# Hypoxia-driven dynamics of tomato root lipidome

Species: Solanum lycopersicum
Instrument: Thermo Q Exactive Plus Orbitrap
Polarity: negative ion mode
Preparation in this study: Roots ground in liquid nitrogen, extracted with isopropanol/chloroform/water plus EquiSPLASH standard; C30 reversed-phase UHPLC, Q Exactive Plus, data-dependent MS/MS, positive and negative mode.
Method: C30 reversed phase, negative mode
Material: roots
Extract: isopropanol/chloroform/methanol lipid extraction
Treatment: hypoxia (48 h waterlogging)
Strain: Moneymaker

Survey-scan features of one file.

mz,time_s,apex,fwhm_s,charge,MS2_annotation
117.9273,1040,1.4e6,257,-,
258.9009,1040,1.2e6,37,-,
133.9224,1040,7.1e5,266,-,
200.8583,1040,6.4e5,34,-,
114.9327,1040,6.1e5,242,-,
117.9178,1040,5.9e5,107,-,
134.8935,1040,5.8e5,47,-,
814.5611,1042,1.3e6,13,1,PS 38:2; C44H82NO10P [M-H]-
113.9876,1046,6.7e5,53,-,
132.9223,1053,4.7e6,47,-,
118.9229,1053,6.9e5,42,-,
117.9350,1054,1.2e6,5,-,
117.9350,1056,1.2e6,34,-,
113.9249,1056,6.9e5,34,-,
768.5555,1067,1.0e6,10,1,PE 38:3; C43H80NO8P [M-H]-
118.9249,1067,6.3e5,15,-,
832.6081,1079,1.5e6,11,1,
113.9876,1080,7.0e5,74,-,
113.9249,1087,5.7e5,8,-,
339.2331,1090,1.5e6,21,-,
134.8935,1090,9.7e5,15,-,
860.6474,1096,1.0e6,19,-,C47H90NO12-
117.9352,1098,8.4e5,13,-,
840.5765,1098,6.3e5,16,1,PS 40:3; C46H84NO10P [M-H]-
932.6758,1100,1.0e6,10,1,
113.9249,1105,6.5e5,8,-,
132.9223,1108,4.4e6,11,-,
461.4004,1111,6.3e5,11,1,
858.6234,1117,8.3e5,11,1,PC 38:2; C46H88NO8P [M+HCOO]-
113.9249,1129,7.3e5,24,-,
132.9222,1130,5.5e6,73,-,
118.9229,1132,7.3e5,24,-,
765.5291,1134,1.2e6,10,1,
651.5362,1135,8.6e6,11,1,
116.9197,1135,1.5e6,8,-,
134.8935,1140,7.3e5,31,-,
116.9197,1143,1.3e6,6,-,
842.6367,1147,6.5e5,11,1,C47H88NO11-
100.9322,1150,3.5e6,15,-,
770.5710,1155,3.1e6,10,1,
113.9876,1161,8.8e5,81,-,
145.9301,1161,6.0e5,56,-,
100.9322,1167,3.8e6,24,-,
113.9249,1167,6.6e5,31,-,
766.5821,1174,7.0e5,10,1,
698.5947,1176,6.4e5,11,1,C41H80NO7-
842.5920,1180,2.2e6,13,1,PS 40:2; C46H86NO10P [M-H]-
100.9322,1195,4.2e6,21,-,
212.9104,1195,2.2e6,155,-,
117.9350,1195,1.3e6,61,-,
258.9009,1195,1.3e6,31,-,
113.9249,1195,8.2e5,21,-,
134.8935,1195,7.3e5,39,-,
118.9228,1195,6.9e5,6,-,
200.8583,1195,6.8e5,18,-,
101.9323,1195,6.4e5,110,-,
796.5868,1209,1.5e6,10,1,PE 40:3; C45H84NO8P [M-H]-
113.9249,1214,6.5e5,21,-,
226.9782,1216,6.4e5,48,-,
784.5868,1224,1.3e6,10,1,PE 39:2; C44H84NO8P [M-H]-
682.5996,1230,1.5e6,10,1,
750.5870,1230,1.3e6,10,1,
543.4785,1230,8.5e5,11,1,
796.5770,1230,6.7e5,10,1,
889.6821,1232,6.8e5,18,-,
132.9222,1235,4.8e6,24,-,
113.9249,1235,7.2e5,11,-,
100.9322,1237,3.8e6,100,-,
117.9350,1237,1.2e6,66,-,
888.6787,1237,1.2e6,18,-,C49H94NO12-
156.9800,1237,8.2e5,342,-,
158.9745,1238,1.6e7,403,1,
159.9746,1238,1.9e6,401,-,
856.6077,1250,9.9e5,13,1,PS 41:2; C47H88NO10P [M-H]-
113.9876,1250,7.4e5,32,-,
116.9198,1256,8.4e5,6,-,
886.6549,1258,1.5e6,11,1,PC 40:2; C48H92NO8P [M+HCOO]-
113.9876,1263,6.8e5,19,-,
113.9249,1264,5.7e5,6,-,
132.9222,1272,5.0e6,14,-,
116.9196,1272,1.7e6,32,-,
810.6021,1277,7.9e5,11,1,C46H86NO8P [M-H]-
132.9223,1284,4.7e6,11,-,
113.9249,1285,6.6e5,18,-,
870.6681,1287,8.6e5,10,1,C49H92NO11-
557.4941,1288,4.3e6,10,1,
116.9197,1292,8.5e5,6,-,
798.6023,1293,5.0e6,10,1,PE 40:2; C45H86NO8P [M-H]-
696.6153,1301,6.2e5,10,1,
113.9249,1303,6.7e5,16,-,
132.9222,1304,4.6e6,26,-,
116.9196,1306,1.6e6,34,-,
226.9782,1306,5.9e5,29,1,
117.9352,1313,9.0e5,6,-,
870.6233,1316,1.2e6,13,1,C48H90NO10P [M-H]-
726.6259,1317,8.5e5,10,1,C43H84NO7-
116.9197,1329,7.4e5,9,-,
132.9222,1335,3.1e6,11,-,
339.2331,1338,1.9e6,108,1,
100.9322,1340,3.1e6,80,-,
